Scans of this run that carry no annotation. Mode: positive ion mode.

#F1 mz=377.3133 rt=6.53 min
**ABUNDANT [>30%]** 157.0789; 377.3120; 159.0956
**LESS ABUNDANT [5-30%]** 149.1102; 197.1150; 252.1726; 171.0973; 183.0974; 251.1664; 158.0830; 237.1470; 107.0591; 109.0740; 121.0767; 142.0548; 375.2921; 195.0980; 95.0562; 249.1491; 211.1308; 253.1780
**LOW ABUNDANCE [<5%]** 123.0903; 155.0635; 169.0816; 250.1549; 254.1831; 160.0974; 199.1279; 97.0728; 131.0610; 185.1143; 156.0701; 93.0406; 145.0777; 209.1146; 137.1082

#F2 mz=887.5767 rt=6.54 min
**ABUNDANT [>30%]** 575.2637; 885.5580; 887.5734; 576.2701
**LESS ABUNDANT [5-30%]** 515.2407; 441.3696; 442.3745; 516.2477; 884.5938; 869.5564; 577.2721; 547.2711; 870.5665; 184.0532; 443.3755; 473.2315; 459.2181; 427.3523; 277.2046
**LOW ABUNDANCE [<5%]** 827.5502; 589.3345; 363.2113; 445.3619; 487.2453; 715.4756; 825.5274; 743.4831; 757.4558; 559.3621; 871.5667; 883.5791; 717.4639; 446.3627; 715.4449; 428.3580; 659.4429

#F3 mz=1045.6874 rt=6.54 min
**ABUNDANT [>30%]** 1045.6862; 1043.6826; 607.2917
**LESS ABUNDANT [5-30%]** 1042.6985; 885.5756; 608.2905; 957.5922; 1041.6558; 887.5873; 785.4823; 888.5726; 873.5744; 699.4436; 615.3572; 715.4611; 713.4654; 755.4418; 955.5851; 743.4642; 717.4492; 741.4558; 259.1570; 869.5889; 571.3589; 927.6049; 886.5754; 333.1975; 903.5810; 929.5928; 587.3557; 733.4409; 852.5701; 683.4501; 867.5662; 559.3136; 899.5933

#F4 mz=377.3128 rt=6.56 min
**ABUNDANT [>30%]** 157.0795; 377.3122; 159.0951
**LESS ABUNDANT [5-30%]** 158.0833; 251.1656; 253.1797; 171.0964; 142.0525; 149.1100; 252.1727; 211.1308; 223.1320; 107.0595; 209.1153; 197.1150; 375.2982; 121.0756; 195.0986; 173.1122; 69.0368; 199.1307; 249.1467
**LOW ABUNDANCE [<5%]** 155.0624; 160.0994; 185.1125; 237.1486; 93.0400; 225.1467; 129.0448; 183.0954; 143.0606; 95.0582; 169.0807; 210.1195; 109.0739; 81.0381

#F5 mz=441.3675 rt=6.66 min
**ABUNDANT [>30%]** 439.3522; 441.3674
**LESS ABUNDANT [5-30%]** 287.2254; 149.0737; 233.1747; 135.0928; 189.1454; 121.0751; 191.1610; 95.0563; 137.1087; 133.0767
**LOW ABUNDANCE [<5%]** 109.0741; 233.1390; 149.1098; 123.0911; 175.1281; 147.0941; 215.1624; 301.2052; 288.2284; 235.1534; 107.0582; 161.1111; 163.0909; 177.1440; 207.1577; 177.1076; 205.1420; 173.1130; 119.0598; 135.0564; 163.1275; 145.0781; 159.0961; 187.1283

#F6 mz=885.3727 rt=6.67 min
**ABUNDANT [>30%]** 575.2639; 885.3719; 119.0596; 767.2905; 515.2436; 576.2662
**LESS ABUNDANT [5-30%]** 807.3215; 808.3257; 883.5909; 768.2960; 689.2474; 441.3685; 649.2126; 442.3717; 439.3535; 869.5619; 690.2432; 729.2783; 650.2115; 516.2469; 547.2675; 443.3723; 577.2700; 91.0245; 455.1006; 882.5679; 440.3563; 120.0631; 377.0459; 495.1251; 881.5769; 473.2275; 741.4949; 769.3002; 487.2446; 571.1631

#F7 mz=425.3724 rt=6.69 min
**ABUNDANT [>30%]** 109.0743; 135.0930; 95.0565; 121.0749; 189.1448; 149.1096; 133.0770; 147.0938; 203.1620; 107.0573; 123.0907; 205.1780; 137.1080; 175.1278; 177.1436; 119.0593; 161.1106; 191.1607; 215.1628; 163.1269; 271.2285; 201.1461
**LESS ABUNDANT [5-30%]** 407.3604; 245.2103; 173.1117; 187.1286; 217.1774; 229.1794; 207.1578; 243.1945; 145.0781; 409.3391; 269.2133; 159.0946; 425.3742; 231.1939

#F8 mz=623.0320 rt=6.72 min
**ABUNDANT [>30%]** 623.0312; 540.0034; 477.9852
**LESS ABUNDANT [5-30%]** 558.0158; 393.9644; 475.9891; 455.9836; 413.9721; 415.9671; 331.9451; 541.0071; 351.9514; 457.9790
**LOW ABUNDANCE [<5%]** 353.9461; 289.9319; 291.9285; 287.9355; 269.9253; 395.9606; 373.9568

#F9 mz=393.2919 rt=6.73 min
**ABUNDANT [>30%]** 149.0009; 393.2896
**LESS ABUNDANT [5-30%]** 391.3005; 157.0775; 281.1601; 150.0024; 241.1436; 83.0537; 121.0741; 375.2964; 159.0956; 267.1620; 227.1264; 149.1113
**LOW ABUNDANCE [<5%]** 133.0775; 235.1345; 195.0966; 109.0741; 145.0780; 221.1157; 95.0555; 107.0587; 223.1335; 171.0973; 167.0132; 209.1115; 137.1123; 158.0914; 252.1667; 211.1317; 391.2028; 143.0618; 81.0395; 341.3145; 305.2122; 131.0615

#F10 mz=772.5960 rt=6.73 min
**ABUNDANT [>30%]** 300.2785; 275.2252; 292.2520; 574.5183; 184.0539; 274.2409; 592.5276; 257.2129
**LESS ABUNDANT [5-30%]** 575.5213; 301.2821; 280.2510; 593.5300; 556.5090; 310.2632; 276.2281; 247.2281; 293.2516; 282.2690; 155.1221; 145.0776; 245.2122; 159.0949; 95.0566; 364.3140; 557.5154; 258.2133; 98.0321; 135.0934; 131.0608; 769.5583; 93.0399; 380.3090; 392.3427; 576.5309; 294.2401; 119.0584

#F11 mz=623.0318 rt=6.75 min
**ABUNDANT [>30%]** 623.0315; 540.0036; 477.9852
**LESS ABUNDANT [5-30%]** 558.0147; 475.9906; 393.9635; 455.9826; 415.9671; 413.9706; 541.0079; 331.9448; 351.9506; 289.9324; 457.9760
**LOW ABUNDANCE [<5%]** 373.9557; 269.9237; 333.9410; 395.9576

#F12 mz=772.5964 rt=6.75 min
**ABUNDANT [>30%]** 300.2789; 184.0542; 275.2261; 292.2529; 574.5196; 592.5292; 274.2397
**LESS ABUNDANT [5-30%]** 257.2123; 575.5239; 556.5103; 301.2838; 593.5335; 280.2514; 282.2678; 276.2280; 293.2523; 769.5523; 247.2276; 310.2621; 155.1218; 117.0436; 364.3141; 135.0939; 245.2123; 159.0951; 380.3043; 562.5181; 121.0759; 145.0780; 561.3707; 93.0412; 392.3437; 149.1117; 175.1284; 258.2160; 119.0589

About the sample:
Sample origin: Trachymyrmex septentrionalis and its fungal garden
Mass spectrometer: impact HD
Study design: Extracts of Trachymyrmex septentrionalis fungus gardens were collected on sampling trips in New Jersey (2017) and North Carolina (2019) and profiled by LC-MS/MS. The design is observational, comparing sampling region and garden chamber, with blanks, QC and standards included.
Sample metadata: latitude and longitude as deposited: 39.73 N, 74.69 W; material: fungus garden; extract: dichloromethane:methanol 2:1
Dataset: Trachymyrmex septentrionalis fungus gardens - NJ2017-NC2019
